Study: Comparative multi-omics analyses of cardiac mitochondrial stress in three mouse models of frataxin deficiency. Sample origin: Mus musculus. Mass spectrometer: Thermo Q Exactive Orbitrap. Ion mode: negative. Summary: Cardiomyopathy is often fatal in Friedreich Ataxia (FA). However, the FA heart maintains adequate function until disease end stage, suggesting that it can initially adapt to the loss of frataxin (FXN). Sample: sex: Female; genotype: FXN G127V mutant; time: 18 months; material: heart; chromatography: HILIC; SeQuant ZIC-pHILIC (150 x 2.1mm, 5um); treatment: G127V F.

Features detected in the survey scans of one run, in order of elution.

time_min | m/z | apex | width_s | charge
5.33 | 408.101 | 6.9e4 | 17 | 1
5.33 | 267.086 | 4.9e4 | 16 | -
5.33 | 134.052 | 3.9e4 | 12 | -
5.33 | 134.043 | 2.9e4 | 4 | -
5.33 | 380.082 | 2.1e4 | 12 | -
5.33 | 135.056 | 1.9e4 | 74 | -
5.33 | 186.077 | 1.9e4 | 14 | -
5.33 | 126.936 | 1.5e4 | 12 | -
5.35 | 533.186 | 1.7e5 | 14 | 1
5.35 | 348.092 | 9.2e4 | 15 | -
5.35 | 154.025 | 4.8e4 | 84 | -
5.35 | 134.042 | 4.7e4 | 20 | -
5.35 | 309.096 | 3.6e4 | 17 | -
5.35 | 324.048 | 3.5e4 | 15 | -
5.35 | 134.040 | 3.0e4 | 14 | -
5.35 | 445.147 | 3.0e4 | 11 | -
5.35 | 112.988 | 2.8e4 | 10 | -
5.35 | 135.031 | 2.7e4 | 60 | -
5.35 | 125.900 | 2.3e4 | 17 | -
5.35 | 366.014 | 2.2e4 | 16 | -
5.35 | 267.108 | 2.0e4 | 16 | -
5.35 | 424.078 | 2.0e4 | 11 | -
5.35 | 75.518 | 1.5e4 | 11 | -
5.37 | 392.088 | 1.0e5 | 14 | 1
5.37 | 384.152 | 9.1e4 | 11 | -
5.37 | 408.113 | 5.3e4 | 20 | -
5.37 | 81.529 | 3.5e4 | 16 | -
5.37 | 430.095 | 3.3e4 | 17 | -
5.37 | 107.036 | 3.0e4 | 20 | -
5.37 | 246.981 | 2.3e4 | 51 | -
5.37 | 490.103 | 2.2e4 | 16 | -
5.37 | 114.030 | 2.1e4 | 278 | -
5.37 | 291.072 | 2.0e4 | 10 | -
5.37 | 181.050 | 1.6e4 | 44 | -
5.37 | 186.041 | 1.6e4 | 64 | -
5.37 | 108.997 | 1.6e4 | 10 | -
5.39 | 326.130 | 1.1e5 | 16 | 1
5.39 | 143.991 | 9.1e4 | 44 | -
5.39 | 326.126 | 8.2e4 | 17 | -
5.39 | 302.084 | 4.0e4 | 17 | -
5.39 | 302.080 | 3.5e4 | 17 | -
5.39 | 209.969 | 3.4e4 | 14 | -
5.39 | 326.267 | 2.7e4 | 15 | -
5.39 | 146.013 | 1.8e4 | 14 | -
5.39 | 128.040 | 1.8e4 | 19 | -
5.39 | 155.010 | 1.8e4 | 30 | -
5.39 | 144.981 | 1.7e4 | 112 | -
5.41 | 229.039 | 3.4e4 | 5 | -
5.41 | 121.040 | 2.8e4 | 11 | -
5.41 | 138.039 | 1.8e4 | 18 | -
5.41 | 100.012 | 1.6e4 | 98 | -
5.41 | 126.970 | 1.5e4 | 39 | -
5.43 | 112.988 | 2.5e4 | 5 | -
5.43 | 204.000 | 2.1e4 | 71 | -
5.43 | 157.025 | 2.1e4 | 246 | -
5.43 | 197.057 | 1.8e4 | 61 | -
5.45 | 223.020 | 8.9e4 | 38 | -
5.45 | 156.991 | 8.1e4 | 291 | -
5.45 | 199.059 | 2.8e4 | 11 | -
5.45 | 167.021 | 1.6e4 | 39 | -
5.45 | 132.038 | 1.5e4 | 46 | -
5.48 | 192.958 | 1.1e5 | 75 | -
5.48 | 194.955 | 4.0e4 | 55 | -
5.48 | 109.000 | 3.1e4 | 11 | -
5.48 | 301.981 | 2.3e4 | 55 | -
5.48 | 335.101 | 2.1e4 | 14 | -
5.48 | 359.145 | 2.1e4 | 13 | -
5.48 | 198.041 | 1.7e4 | 19 | -
5.48 | 273.091 | 1.5e4 | 13 | -
5.50 | 219.977 | 5.1e4 | 33 | -
5.50 | 274.962 | 4.2e4 | 46 | -
5.50 | 85.004 | 2.6e4 | 205 | -
5.50 | 258.984 | 2.4e4 | 71 | -
5.50 | 195.933 | 1.9e4 | 56 | -
5.50 | 185.057 | 1.9e4 | 42 | -
5.50 | 177.048 | 1.9e4 | 14 | -
5.50 | 128.039 | 1.7e4 | 31 | -
5.50 | 172.021 | 1.5e4 | 10 | -
5.52 | 210.044 | 5.1e4 | 12 | -
5.52 | 362.120 | 2.3e4 | 11 | -
5.52 | 218.049 | 2.3e4 | 15 | -
5.52 | 106.041 | 2.1e4 | 56 | -
5.52 | 286.003 | 1.5e4 | 8 | -
5.54 | 182.023 | 5.9e4 | 15 | -
5.54 | 112.988 | 2.4e4 | 6 | -
5.54 | 463.012 | 1.6e4 | 32 | -
5.54 | 263.012 | 1.5e4 | 17 | -
5.56 | 197.042 | 4.2e4 | 14 | -
5.56 | 170.024 | 4.2e4 | 15 | -
5.56 | 149.946 | 2.7e4 | 53 | -
5.56 | 134.053 | 2.3e4 | 19 | -
5.56 | 168.914 | 1.6e4 | 43 | -
5.56 | 108.974 | 1.5e4 | 8 | -
5.58 | 109.008 | 4.2e4 | 87 | -
5.58 | 109.000 | 2.7e4 | 17 | -
5.58 | 184.019 | 2.2e4 | 13 | -
5.58 | 206.067 | 1.8e4 | 14 | -
5.58 | 338.998 | 1.6e4 | 29 | -
5.58 | 222.937 | 1.5e4 | 31 | -
5.60 | 146.046 | 1.2e5 | 22 | -
5.60 | 212.002 | 2.0e4 | 14 | -
5.60 | 204.970 | 1.8e4 | 28 | -
5.60 | 340.987 | 1.6e4 | 26 | -
5.60 | 334.187 | 1.5e4 | 9 | -
5.62 | 160.991 | 4.2e4 | 14 | -
5.62 | 142.981 | 2.0e4 | 12 | -
5.62 | 188.093 | 1.8e4 | 16 | -
5.62 | 193.062 | 1.6e4 | 18 | -
5.65 | 149.988 | 6.7e4 | 20 | -
5.65 | 109.001 | 3.2e4 | 12 | -
5.65 | 214.048 | 2.2e4 | 13 | -
5.65 | 145.062 | 1.7e4 | 41 | -
5.67 | 176.981 | 4.8e4 | 84 | -
5.67 | 210.008 | 2.2e4 | 18 | -
5.67 | 177.048 | 1.9e4 | 23 | -
5.69 | 112.987 | 2.7e4 | 29 | -
5.69 | 178.072 | 2.2e4 | 16 | -
5.69 | 198.077 | 1.5e4 | 44 | -
5.71 | 183.006 | 3.1e4 | 18 | -
5.71 | 112.047 | 2.9e4 | 16 | -
5.71 | 116.043 | 1.5e4 | 44 | -
5.71 | 199.134 | 1.5e4 | 37 | -
5.71 | 173.118 | 1.5e4 | 23 | -
5.71 | 94.981 | 1.5e4 | 34 | -
5.71 | 106.981 | 1.4e4 | 10 | -
5.76 | 186.113 | 2.8e4 | 17 | -
5.76 | 125.900 | 2.3e4 | 26 | -
5.78 | 109.000 | 3.8e4 | 29 | -
5.78 | 238.049 | 2.0e4 | 9 | -
5.80 | 178.978 | 2.4e4 | 84 | -
5.80 | 174.023 | 1.8e4 | 10 | -
5.80 | 208.119 | 1.8e4 | 10 | -
5.80 | 192.103 | 1.7e4 | 44 | -
5.80 | 115.023 | 1.5e4 | 61 | -
5.84 | 176.038 | 1.1e5 | 16 | -
5.84 | 146.028 | 2.1e4 | 13 | -
5.84 | 268.140 | 1.7e4 | 13 | -
5.86 | 164.058 | 3.7e4 | 16 | -
5.86 | 112.048 | 2.6e4 | 26 | -
5.86 | 356.965 | 2.2e4 | 34 | -
5.86 | 226.069 | 1.9e4 | 10 | -
5.89 | 150.002 | 2.2e4 | 28 | -
5.89 | 150.948 | 1.7e4 | 27 | -
5.89 | 109.009 | 1.6e4 | 14 | -
5.91 | 177.048 | 2.0e4 | 30 | -
5.91 | 441.017 | 1.7e4 | 21 | -
5.91 | 108.997 | 1.6e4 | 18 | -
5.91 | 139.023 | 1.5e4 | 26 | -
5.91 | 197.045 | 1.5e4 | 24 | -
5.93 | 255.160 | 4.9e4 | 18 | -
5.93 | 190.072 | 3.2e4 | 17 | -
5.93 | 125.900 | 2.5e4 | 15 | -
5.93 | 119.039 | 1.8e4 | 64 | -
5.95 | 184.038 | 2.7e4 | 23 | -
5.95 | 146.013 | 1.8e4 | 13 | -
5.99 | 148.061 | 1.8e5 | 26 | -
5.99 | 144.103 | 1.4e5 | 13 | 1
5.99 | 120.066 | 1.9e4 | 19 | -
5.99 | 193.035 | 1.7e4 | 8 | -
5.99 | 168.836 | 1.5e4 | 40 | -
6.01 | 144.992 | 1.6e4 | 22 | -
6.04 | 328.040 | 3.5e4 | 18 | -
6.06 | 301.021 | 4.7e4 | 15 | -
6.06 | 407.068 | 4.3e4 | 15 | -
6.06 | 401.051 | 3.6e4 | 15 | -
6.06 | 109.001 | 2.3e4 | 11 | -
6.06 | 347.047 | 2.0e4 | 11 | -
6.06 | 383.024 | 1.9e4 | 13 | -
6.06 | 117.075 | 1.6e4 | 13 | -
6.08 | 385.074 | 3.5e4 | 14 | -
6.08 | 244.059 | 2.9e4 | 15 | -
6.08 | 149.946 | 2.5e4 | 118 | -
6.08 | 112.987 | 2.4e4 | 19 | -
6.08 | 204.124 | 1.8e4 | 14 | -
6.10 | 200.056 | 5.0e4 | 20 | -
6.10 | 112.023 | 3.7e4 | 84 | -
6.10 | 264.145 | 3.7e4 | 18 | -
6.10 | 109.001 | 3.3e4 | 24 | -
6.10 | 429.050 | 2.3e4 | 47 | -
6.10 | 177.048 | 1.9e4 | 18 | -
6.10 | 132.038 | 1.7e4 | 45 | -
6.10 | 280.036 | 1.6e4 | 9 | -
6.12 | 289.067 | 5.8e4 | 16 | -
6.12 | 378.061 | 5.1e4 | 14 | -
6.12 | 232.119 | 4.7e4 | 14 | -
6.12 | 487.131 | 4.6e4 | 11 | -
6.12 | 407.055 | 2.4e4 | 14 | -
6.12 | 483.054 | 2.4e4 | 15 | -
6.12 | 157.062 | 2.1e4 | 134 | -
6.12 | 191.010 | 1.5e4 | 28 | -
6.14 | 186.077 | 6.0e4 | 13 | -
6.14 | 180.033 | 5.2e4 | 13 | -
6.14 | 456.072 | 5.1e4 | 14 | -
6.14 | 135.066 | 2.8e4 | 22 | -
6.14 | 147.946 | 1.5e4 | 10 | -
6.14 | 341.039 | 1.5e4 | 9 | -
6.16 | 195.087 | 6.3e4 | 16 | -
6.16 | 299.161 | 3.6e4 | 14 | -
6.16 | 125.900 | 1.9e4 | 6 | -
6.16 | 155.010 | 1.8e4 | 22 | -
6.16 | 187.109 | 1.6e4 | 10 | -
6.18 | 85.029 | 1.5e5 | 25 | -
6.18 | 273.145 | 3.2e4 | 13 | -
6.18 | 145.025 | 1.7e4 | 21 | -
6.18 | 152.071 | 1.7e4 | 16 | -
6.18 | 138.039 | 1.6e4 | 41 | -
6.20 | 213.124 | 1.2e5 | 15 | -
6.20 | 263.117 | 5.5e4 | 14 | -
6.22 | 305.099 | 6.7e4 | 16 | -
6.22 | 177.023 | 3.4e4 | 16 | -
6.22 | 265.114 | 2.0e4 | 9 | -
6.25 | 138.056 | 6.5e4 | 19 | -
6.25 | 213.998 | 3.9e4 | 23 | -
6.25 | 386.120 | 3.5e4 | 10 | -
6.27 | 245.078 | 1.7e5 | 15 | 1
6.27 | 308.073 | 6.5e4 | 13 | -
6.27 | 168.066 | 3.9e4 | 30 | -
6.27 | 224.054 | 2.5e4 | 10 | -
6.27 | 125.900 | 2.1e4 | 11 | -
6.27 | 294.005 | 1.9e4 | 18 | -
6.29 | 220.008 | 4.1e4 | 8 | -
6.29 | 379.100 | 2.0e4 | 5 | -
6.31 | 281.054 | 1.1e5 | 14 | -
6.31 | 283.051 | 3.3e4 | 11 | -
6.31 | 206.046 | 1.5e4 | 55 | -
6.33 | 136.891 | 1.1e5 | 32 | -
6.33 | 135.895 | 3.4e4 | 27 | -
6.33 | 290.161 | 2.2e4 | 8 | -
6.33 | 335.101 | 2.0e4 | 6 | -
6.33 | 154.035 | 1.6e4 | 8 | -
6.35 | 213.006 | 7.9e4 | 23 | -
6.35 | 138.031 | 4.1e4 | 62 | -
6.35 | 118.059 | 3.9e4 | 28 | -
6.35 | 152.012 | 2.0e4 | 68 | -
6.35 | 238.085 | 1.8e4 | 6 | -
6.35 | 185.057 | 1.7e4 | 15 | -
6.35 | 117.075 | 1.5e4 | 13 | -
6.37 | 202.108 | 1.6e5 | 11 | -
6.37 | 117.997 | 5.9e4 | 11 | -
6.37 | 220.119 | 3.5e4 | 15 | -
6.37 | 173.005 | 2.3e4 | 10 | -
6.37 | 198.113 | 1.5e4 | 9 | -
6.39 | 183.006 | 1.7e5 | 13 | -
6.39 | 293.052 | 8.4e4 | 11 | -
6.39 | 192.990 | 7.5e4 | 18 | -
6.39 | 171.008 | 6.6e4 | 13 | -
6.39 | 253.144 | 5.4e4 | 13 | -
6.39 | 242.007 | 3.7e4 | 49 | -
6.39 | 161.082 | 3.4e4 | 20 | -
6.39 | 177.048 | 1.9e4 | 23 | -
6.39 | 177.034 | 1.7e4 | 53 | -
6.41 | 299.037 | 9.9e4 | 14 | 1
6.41 | 293.020 | 5.6e4 | 15 | -
6.41 | 136.028 | 5.3e4 | 14 | -
6.41 | 194.049 | 5.0e4 | 11 | -
6.41 | 109.008 | 4.4e4 | 49 | -
6.41 | 149.010 | 3.5e4 | 64 | -
6.41 | 148.906 | 3.2e4 | 18 | -
6.41 | 277.043 | 2.8e4 | 14 | -
6.41 | 94.981 | 2.7e4 | 33 | -
6.41 | 168.041 | 2.3e4 | 109 | -
6.41 | 237.008 | 2.2e4 | 36 | -
6.41 | 375.054 | 2.1e4 | 6 | -
6.41 | 213.015 | 1.9e4 | 17 | -
6.41 | 221.030 | 1.7e4 | 15 | -
6.41 | 136.974 | 1.7e4 | 17 | -
6.41 | 457.026 | 1.6e4 | 8 | -
6.41 | 187.061 | 1.5e4 | 9 | -
6.41 | 240.064 | 1.5e4 | 8 | -
6.44 | 175.097 | 1.2e5 | 13 | -
6.44 | 190.072 | 1.1e5 | 13 | -
6.44 | 100.961 | 7.7e4 | 24 | -
6.44 | 149.988 | 6.2e4 | 70 | -
6.44 | 375.023 | 6.0e4 | 15 | -
6.44 | 149.989 | 5.6e4 | 24 | -
6.44 | 185.003 | 5.6e4 | 13 | -
6.44 | 109.000 | 4.9e4 | 24 | -
6.44 | 321.019 | 4.7e4 | 14 | -
6.44 | 359.046 | 4.2e4 | 15 | -
6.44 | 109.000 | 3.9e4 | 79 | -
6.44 | 136.991 | 3.8e4 | 14 | -
6.44 | 125.900 | 3.6e4 | 14 | -
6.44 | 112.987 | 3.1e4 | 25 | -
6.44 | 239.140 | 3.1e4 | 26 | -
6.44 | 164.994 | 3.0e4 | 27 | -
6.44 | 397.005 | 2.8e4 | 14 | -
6.44 | 137.967 | 2.8e4 | 32 | -
6.44 | 107.025 | 2.7e4 | 34 | -
6.44 | 211.036 | 2.6e4 | 133 | -
6.44 | 158.939 | 2.2e4 | 14 | -
6.44 | 157.013 | 2.1e4 | 24 | -
6.44 | 109.034 | 1.9e4 | 74 | -
6.44 | 151.008 | 1.8e4 | 67 | -
6.46 | 116.928 | 1.3e5 | 24 | -
6.46 | 180.041 | 5.0e4 | 23 | -
6.46 | 194.987 | 2.4e4 | 27 | -
6.46 | 381.027 | 1.9e4 | 13 | -
6.46 | 162.982 | 1.5e4 | 6 | -
6.46 | 163.043 | 1.4e4 | 8 | -
6.48 | 124.007 | 1.7e5 | 8 | -
6.48 | 302.066 | 6.5e4 | 9 | -
6.48 | 133.014 | 6.4e4 | 22 | -
6.48 | 140.994 | 2.7e4 | 10 | -
6.48 | 166.025 | 2.6e4 | 32 | -
6.48 | 172.958 | 2.2e4 | 14 | -
6.48 | 346.056 | 1.7e4 | 14 | -
6.50 | 167.021 | 6.2e4 | 8 | -
6.50 | 286.070 | 5.6e4 | 17 | -
6.50 | 152.002 | 3.4e4 | 12 | -
6.50 | 137.010 | 2.9e4 | 38 | -
6.50 | 210.054 | 2.5e4 | 14 | -
6.50 | 196.025 | 2.4e4 | 42 | -
6.50 | 205.025 | 1.5e4 | 9 | -
6.50 | 288.067 | 1.5e4 | 10 | -
6.52 | 135.012 | 3.2e4 | 13 | -
6.52 | 125.900 | 2.9e4 | 10 | -
6.52 | 119.046 | 2.4e4 | 13 | -
6.52 | 108.974 | 2.0e4 | 64 | -
6.52 | 119.976 | 1.8e4 | 13 | -
6.52 | 109.009 | 1.8e4 | 15 | -
6.52 | 201.077 | 1.7e4 | 27 | -
6.52 | 168.989 | 1.6e4 | 20 | -
6.52 | 197.056 | 1.5e4 | 8 | -
6.54 | 98.967 | 1.6e5 | 22 | -
6.54 | 132.982 | 4.8e4 | 78 | -
6.54 | 256.996 | 3.9e4 | 24 | -
6.54 | 128.039 | 2.1e4 | 39 | -
6.54 | 107.956 | 2.1e4 | 33 | -
6.54 | 447.034 | 2.0e4 | 13 | -
6.54 | 177.048 | 1.9e4 | 36 | -
6.54 | 300.009 | 1.8e4 | 14 | -
6.54 | 191.046 | 1.7e4 | 34 | -
6.54 | 119.039 | 1.7e4 | 9 | -
6.54 | 140.072 | 1.6e4 | 9 | -
6.56 | 170.833 | 1.1e5 | 20 | -
6.56 | 123.902 | 9.2e4 | 113 | -
6.56 | 381.009 | 8.1e4 | 18 | -
6.56 | 283.082 | 7.3e4 | 13 | -
6.56 | 365.031 | 6.0e4 | 17 | -
6.56 | 172.830 | 5.8e4 | 19 | -
6.56 | 181.009 | 5.3e4 | 32 | -
6.56 | 441.017 | 3.5e4 | 18 | -
6.56 | 246.981 | 3.0e4 | 36 | -
6.56 | 211.986 | 2.5e4 | 20 | -
6.56 | 204.970 | 2.2e4 | 18 | -
6.56 | 263.012 | 2.1e4 | 17 | -
6.56 | 174.077 | 1.5e4 | 20 | -
6.59 | 283.028 | 1.3e5 | 28 | 1
6.59 | 159.030 | 7.4e4 | 22 | -
6.59 | 168.836 | 6.8e4 | 19 | -
6.59 | 162.023 | 4.1e4 | 13 | -
6.59 | 463.012 | 3.5e4 | 15 | -
6.59 | 305.023 | 2.9e4 | 24 | -
6.59 | 190.051 | 2.8e4 | 34 | -
6.59 | 132.868 | 2.5e4 | 41 | -
6.59 | 286.104 | 2.2e4 | 8 | -
6.59 | 338.998 | 2.1e4 | 24 | -
6.59 | 174.829 | 2.1e4 | 22 | -
6.59 | 194.045 | 2.0e4 | 17 | -
6.59 | 192.034 | 1.8e4 | 11 | -
6.59 | 144.992 | 1.6e4 | 63 | -
6.59 | 141.011 | 1.6e4 | 12 | -
6.61 | 99.006 | 1.0e5 | 100 | -
6.61 | 374.992 | 4.5e4 | 22 | -
6.61 | 228.064 | 3.9e4 | 14 | -
6.61 | 226.083 | 3.5e4 | 14 | -
6.61 | 456.995 | 2.9e4 | 18 | -
6.61 | 252.109 | 2.6e4 | 14 | -
6.61 | 523.020 | 2.0e4 | 9 | -
6.63 | 229.048 | 9.0e4 | 13 | -
6.63 | 230.061 | 1.5e4 | 6 | -
6.65 | 231.045 | 3.1e4 | 13 | -
6.65 | 274.962 | 3.0e4 | 16 | -
6.65 | 119.039 | 1.7e4 | 39 | -
6.65 | 197.045 | 1.7e4 | 19 | -
6.65 | 199.134 | 1.5e4 | 18 | -
6.67 | 125.900 | 2.9e4 | 8 | -
6.67 | 92.928 | 1.8e4 | 16 | -
6.67 | 429.050 | 1.8e4 | 18 | -
6.69 | 193.072 | 6.0e4 | 16 | -
6.69 | 116.043 | 2.5e4 | 43 | -
6.69 | 327.055 | 2.5e4 | 11 | -
6.69 | 192.103 | 1.7e4 | 14 | -
6.71 | 322.060 | 6.4e4 | 16 | -
6.71 | 404.063 | 4.1e4 | 14 | -
6.71 | 388.086 | 3.2e4 | 11 | -
6.71 | 272.125 | 3.0e4 | 14 | -
6.71 | 164.064 | 3.0e4 | 6 | -
6.71 | 222.030 | 2.7e4 | 13 | -
6.71 | 208.061 | 2.4e4 | 232 | -
6.71 | 111.045 | 2.0e4 | 54 | -
6.71 | 267.046 | 1.6e4 | 8 | -
6.71 | 320.171 | 1.6e4 | 8 | -
6.71 | 470.089 | 1.5e4 | 6 | -
6.71 | 198.077 | 1.5e4 | 15 | -
6.71 | 205.025 | 1.5e4 | 15 | -
6.73 | 185.043 | 1.7e5 | 14 | -
6.73 | 129.039 | 1.6e5 | 10 | -
6.73 | 245.051 | 8.0e4 | 15 | -
6.73 | 343.032 | 4.2e4 | 13 | -
